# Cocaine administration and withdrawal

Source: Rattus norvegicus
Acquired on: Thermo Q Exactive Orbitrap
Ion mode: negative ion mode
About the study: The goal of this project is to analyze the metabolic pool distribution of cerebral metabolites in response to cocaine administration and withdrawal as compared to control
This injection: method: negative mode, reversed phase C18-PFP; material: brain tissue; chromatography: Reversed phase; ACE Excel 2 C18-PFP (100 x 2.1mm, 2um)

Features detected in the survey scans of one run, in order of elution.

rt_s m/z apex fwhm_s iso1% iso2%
361 953.3 1.1e4 3 - -
361 714.1 9.6e3 5 - -
361 822.9 9.6e3 1 - -
361 423.4 7.0e3 4 - -
361 824.2 6.8e3 4 - -
362 781.8 3.9e4 5 - -
362 841.5 3.8e4 11 - -
362 662.9 2.2e4 4 - -
362 696.5 9.5e3 2 - -
362 711.4 9.0e3 9 - -
362 742.7 6.9e3 4 - -
362 499.6 6.0e3 4 - -
362 868.9 3.7e4 5 - -
362 684.7 1.6e4 6 - -
362 880.5 1.5e4 2 - -
362 905.2 1.1e4 3 - -
362 916.9 1.0e4 4 - -
362 637.8 9.8e3 13 - -
362 920.2 8.1e3 4 - -
362 769.4 7.0e3 5 - -
362 123.0 6.1e3 4 - -
363 868.1 2.3e4 2 - -
363 397.1 2.2e4 3 - -
363 739.4 1.8e4 9 - -
363 681.6 1.6e4 4 - -
363 902.3 1.4e4 4 83 -
363 327.3 1.4e4 4 33 -
363 793.5 1.1e4 2 - -
363 804.5 9.8e3 4 - -
363 901.3 9.4e3 4 - -
363 991.5 6.8e3 2 - -
363 127.1 6.2e3 9 - -
363 678.6 6.0e3 6 - -
363 566.7 6.0e3 4 - -
363 325.4 2.5e4 4 - -
363 784.1 2.5e4 5 - -
363 676.7 2.3e4 5 - -
363 647.5 1.7e4 3 - -
363 700.7 1.4e4 12 - -
363 712.3 1.1e4 3 - -
363 821.8 1.0e4 5 - -
363 870.8 9.5e3 4 - -
363 435.0 8.7e3 3 - -
363 836.6 8.5e3 4 - -
363 493.4 8.2e3 6 - -
363 250.3 6.8e3 2 - -
363 981.3 5.7e3 6 - -
364 787.1 2.6e4 6 - -
364 812.1 1.6e4 6 - -
364 801.3 1.6e4 4 - -
364 889.7 1.6e4 2 - -
364 343.4 1.5e4 4 - -
364 792.6 1.2e4 10 - -
364 656.7 1.1e4 8 - -
364 431.3 1.0e4 3 - -
364 906.2 7.9e3 5 - -
364 436.2 6.7e3 6 - -
364 239.2 6.7e3 4 - -
364 374.3 6.4e3 4 - -
364 457.4 5.6e3 7 - -
364 904.7 1.7e4 1 54 -
364 826.4 1.4e4 9 - -
364 939.6 1.0e4 4 - -
364 406.6 9.6e3 7 - -
364 476.6 8.1e3 3 - -
364 722.9 6.7e3 4 - -
364 384.5 6.3e3 7 - -
365 650.8 2.0e4 3 - -
365 740.5 1.3e4 4 - -
365 653.4 1.2e4 9 - -
365 745.0 1.0e4 3 - -
365 315.2 7.0e3 5 - -
365 840.4 6.8e3 3 - -
365 796.0 6.5e3 4 - -
365 929.1 6.3e3 5 - -
365 197.1 5.9e3 4 - -
365 447.5 3.4e4 9 24 -
365 267.3 2.8e4 2 - -
365 718.6 2.7e4 10 - -
365 305.4 2.0e4 4 - -
365 731.6 1.4e4 6 - -
365 890.7 1.4e4 2 - -
365 663.9 1.2e4 4 - -
365 671.8 9.2e3 3 - -
365 631.4 8.5e3 4 - -
365 950.1 7.7e3 7 - -
365 946.8 7.6e3 2 - -
365 302.3 7.4e3 5 - -
365 689.9 7.0e3 3 - -
365 913.8 6.3e3 4 - -
365 855.2 3.6e4 6 - -
365 775.2 2.2e4 2 - -
365 351.3 1.7e4 6 - -
365 398.7 1.4e4 5 - -
365 161.1 1.1e4 2 - -
365 820.8 1.0e4 4 - -
365 679.5 9.5e3 3 - -
365 652.3 8.4e3 1 - -
365 533.6 8.2e3 2 - -
365 814.3 8.0e3 13 - -
365 907.5 7.2e3 7 - -
365 356.2 6.9e3 4 - -
365 613.6 6.8e3 2 - -
365 609.4 6.7e3 11 - -
365 474.5 6.0e3 3 - -
366 659.7 3.1e4 19 - -
366 660.8 3.0e4 13 44 -
366 635.0 2.7e4 4 46 -
366 978.6 1.9e4 5 - -
366 683.2 1.4e4 4 50 -
366 405.4 1.3e4 7 - -
366 956.2 8.0e3 6 - -
366 611.5 5.7e3 7 - -
366 761.7 3.9e4 13 - -
366 527.5 1.3e4 4 41 -
366 903.7 1.0e4 4 - -
366 953.7 9.9e3 2 51 -
366 297.1 9.6e3 3 - -
366 680.6 9.6e3 9 - -
366 201.1 7.4e3 3 - -
366 458.3 6.7e3 2 - -
366 772.5 6.6e3 3 - -
366 286.3 6.4e3 3 - -
367 812.4 1.9e4 8 - -
367 563.6 1.7e4 4 - -
367 637.0 1.5e4 6 - -
367 798.8 1.5e4 7 - -
367 791.8 1.4e4 2 - -
367 885.6 1.4e4 11 70 -
367 860.2 1.3e4 4 - -
367 669.3 9.3e3 2 - -
367 896.2 9.2e3 3 - -
367 465.4 9.1e3 5 - -
367 733.6 8.6e3 3 72 -
367 608.6 8.6e3 3 - -
367 677.6 8.3e3 6 - -
367 665.3 6.6e3 4 - -
367 948.9 5.7e3 3 - -
367 701.7 1.3e4 8 - -
367 702.8 9.7e3 3 - -
367 688.8 9.3e3 5 - -
367 652.8 9.1e3 2 - -
367 362.4 7.4e3 5 - -
367 582.6 7.1e3 7 - -
368 683.5 1.0e4 3 - -
368 935.9 8.3e3 3 - -
368 395.6 5.7e3 4 - -
368 662.8 2.3e4 6 - -
368 859.2 1.7e4 4 - -
368 813.1 1.1e4 3 - -
368 269.2 1.0e4 3 - -
368 630.4 9.6e3 3 - -
368 472.4 5.8e3 4 - -
368 994.4 5.7e3 1 - -
368 560.6 2.3e4 14 - -
368 681.2 9.4e3 5 - -
368 927.6 8.2e3 2 - -
368 708.9 7.8e3 4 - -
368 696.5 6.6e3 5 - -
369 422.8 2.1e4 4 - -
369 662.2 1.3e4 2 - -
369 870.1 1.0e4 5 61 -
369 685.9 1.0e4 10 - -
369 743.3 1.0e4 2 - -
369 322.4 8.9e3 11 - -
369 475.7 8.8e3 4 - -
369 710.6 8.2e3 11 - -
369 781.5 7.7e3 3 - -
369 479.9 7.5e3 4 - -
369 620.7 6.5e3 7 - -
369 951.9 6.4e3 4 - -
369 393.2 2.3e4 3 25 -
369 799.2 1.2e4 5 - -
369 745.4 1.1e4 8 - -
369 652.5 1.0e4 3 - -
369 287.3 9.9e3 3 22 -
369 793.0 9.8e3 5 - -
369 700.3 9.4e3 4 - -
369 827.3 7.6e3 6 - -
369 357.4 6.2e3 4 - -
369 892.6 6.0e3 5 - -
370 649.7 3.4e4 14 53 -
370 925.9 3.2e4 17 - -
370 758.5 2.6e4 7 - -
370 645.6 2.2e4 6 - -
370 719.4 1.7e4 3 57 -
370 480.5 1.4e4 11 - -
370 806.3 9.7e3 3 - -
370 900.8 9.5e3 9 - -
370 826.7 9.2e3 3 - -
370 639.7 8.1e3 5 - -
370 980.1 6.2e3 4 - -
370 864.1 1.8e4 3 - -
370 878.5 8.7e3 6 - -
370 835.7 8.4e3 7 - -
370 728.6 7.9e3 6 - -
370 360.6 6.6e3 2 - -
370 433.4 5.8e3 6 - -
371 716.5 3.3e4 15 - -
371 817.3 3.2e4 7 - -
371 790.6 1.6e4 7 - -
371 713.6 1.5e4 8 59 -
371 634.6 1.3e4 3 - -
371 914.4 9.4e3 6 - -
371 936.3 9.0e3 3 - -
371 980.8 6.0e3 2 - -
371 803.0 5.6e3 3 - -
371 425.4 2.6e4 2 40 -
371 441.4 1.9e4 3 38 -
371 719.7 1.7e4 9 57 -
371 800.1 1.3e4 8 - -
371 715.7 1.3e4 6 - -
371 673.5 1.2e4 7 - -
371 746.4 1.0e4 4 - -
371 642.6 1.0e4 3 66 -
371 688.7 1.0e4 2 - -
371 928.7 8.7e3 3 - -
371 638.5 8.5e3 5 - -
371 339.2 8.0e3 3 - -
371 711.6 7.3e3 10 - -
371 523.2 6.7e3 3 - -
371 788.1 6.3e3 5 - -
371 783.3 6.0e3 6 - -
371 639.4 5.9e3 7 - -
371 203.1 5.7e3 4 - -
372 734.0 6.4e3 5 70 -
372 965.4 6.0e3 3 - -
372 423.5 6.0e3 5 - -
372 963.8 5.6e3 6 - -
372 780.2 3.7e4 13 - -
372 712.5 2.6e4 5 - -
372 829.6 2.5e4 2 - -
372 926.7 1.5e4 10 - -
372 392.6 1.4e4 3 - -
372 904.0 1.3e4 5 58 -
372 938.6 9.8e3 6 - -
372 397.2 6.7e3 4 - -
372 369.4 5.7e3 4 - -
372 373.8 5.6e3 2 - -
372 863.7 3.1e4 5 68 -
372 773.5 1.3e4 2 - -
372 859.6 1.1e4 6 - -
372 916.0 9.9e3 2 - -
372 878.0 9.5e3 5 - -
372 278.6 9.1e3 2 - -
372 915.4 7.6e3 9 - -
373 282.4 3.8e4 17 - -
373 924.5 1.2e4 4 - -
373 901.5 1.0e4 4 - -
373 881.0 1.0e4 2 - -
373 887.5 9.1e3 3 82 -
373 723.0 8.0e3 4 - -
373 724.2 6.3e3 3 - -
373 694.9 6.0e3 4 - -
373 354.9 2.8e4 4 37 -
373 818.2 2.6e4 6 - -
373 398.9 2.5e4 3 - -
373 398.3 1.4e4 4 - -
373 800.5 1.2e4 2 - -
373 328.6 1.2e4 3 - -
373 677.5 1.0e4 2 - -
373 891.7 1.0e4 7 - -
373 941.7 9.8e3 4 - -
373 596.5 7.2e3 2 - -
373 715.4 6.4e3 4 - -
373 836.6 6.2e3 4 - -
374 804.2 3.3e4 7 77 -
374 832.2 2.8e4 3 - -
374 687.6 2.2e4 5 - -
374 750.6 1.6e4 9 43 -
374 373.0 1.4e4 2 - -
374 670.6 1.2e4 3 61 -
374 681.6 1.0e4 3 - -
374 745.4 1.0e4 4 - -
374 884.5 7.3e3 6 - -
374 825.9 6.5e3 6 - -
374 902.0 5.7e3 5 - -
374 722.0 2.2e4 6 - -
374 939.3 2.1e4 5 40 -
374 858.6 1.9e4 2 - -
374 850.0 1.2e4 4 - -
374 781.1 1.1e4 8 71 -
374 637.1 1.1e4 2 - -
374 917.7 1.0e4 5 - -
374 287.4 7.9e3 2 - -
374 840.3 6.8e3 2 - -
375 891.1 3.2e4 4 80 20
375 952.6 2.4e4 4 - -
375 974.3 2.2e4 3 - -
375 904.4 1.7e4 5 - -
375 889.9 1.5e4 6 - -
375 883.0 1.4e4 3 - -
375 339.4 1.3e4 3 - -
375 943.9 1.3e4 4 - -
375 807.1 1.3e4 4 51 -
375 900.4 1.1e4 3 - -
375 865.6 8.7e3 2 - -
375 998.1 8.6e3 3 - -
375 910.1 8.2e3 4 - -
375 802.4 8.0e3 5 - -
375 899.5 7.5e3 5 - -
375 808.6 7.0e3 3 - -
375 936.7 6.6e3 3 - -
375 985.6 5.7e3 4 - -
375 996.7 2.5e4 3 - -
375 934.4 2.4e4 3 - -
375 904.9 1.7e4 3 - -
375 721.6 1.6e4 6 - -
375 944.7 1.4e4 2 - -
375 860.9 1.3e4 2 - -
375 883.7 1.1e4 6 - -
375 951.6 1.0e4 6 - -
375 947.9 1.0e4 3 94 -
375 987.3 1.0e4 3 66 -
375 954.0 8.9e3 4 - -
375 954.8 8.8e3 4 89 -
375 932.7 8.1e3 5 - -
375 729.4 8.0e3 3 38 -
375 710.1 7.9e3 13 - -
375 922.2 7.7e3 3 68 -
375 961.8 7.7e3 3 32 -
375 916.4 7.6e3 4 - -
375 828.0 7.4e3 2 - -
375 990.5 7.3e3 4 - -
375 982.7 6.5e3 3 - -
375 995.2 6.0e3 2 - -
375 984.1 5.8e3 3 72 -
375 910.6 5.6e3 4 - -
376 890.7 3.1e4 4 - -
376 933.6 1.8e4 3 - -
376 698.9 1.3e4 1 - -
376 913.7 1.1e4 3 - -
376 966.7 8.8e3 5 - -
376 996.0 8.8e3 2 - -
376 972.9 8.4e3 2 - -
376 999.7 7.3e3 2 - -
376 912.7 7.1e3 2 - -
376 992.1 6.9e3 3 - -
376 978.2 6.8e3 3 35 -
376 987.7 6.7e3 7 98 -
376 919.8 6.7e3 2 - -
376 965.8 6.1e3 4 - -
376 707.4 5.9e3 4 - -
376 811.6 5.9e3 3 - -
376 334.8 1.9e4 4 - -
376 250.7 1.7e4 5 - -
376 506.9 1.5e4 3 - -
376 115.0 1.1e4 7 - -
376 167.0 1.1e4 6 - -
376 997.1 1.0e4 3 - -
376 933.1 9.6e3 5 - -
376 454.6 9.3e3 3 - -
376 286.8 9.1e3 3 - -
376 378.7 8.7e3 5 - -
376 431.8 6.6e3 2 - -
376 726.0 5.6e3 4 - -
377 400.9 4.1e4 4 - -
377 484.6 2.3e4 4 12 -
377 440.6 2.0e4 5 - -
377 185.0 1.5e4 6 15 -
377 348.0 1.3e4 3 - -
377 824.8 1.2e4 3 - -
377 590.7 8.7e3 4 - -
377 416.9 6.4e3 5 - -
377 356.7 2.1e4 5 - -
377 272.8 1.8e4 5 - -
377 370.7 1.4e4 5 - -
377 101.0 1.1e4 10 - -
377 228.9 1.1e4 6 - -
377 264.7 8.3e3 5 - -
378 145.0 1.1e4 6 - -
378 520.7 6.8e3 2 - -
378 206.8 6.0e3 6 - -
379 189.0 9.1e3 6 - -
379 436.9 5.9e3 6 - -
379 478.9 5.8e3 3 - -
380 350.8 6.2e3 5 28 -
380 200.9 6.5e3 5 - -
381 266.9 7.1e3 5 - -
385 95.0 1.1e4 30 - -
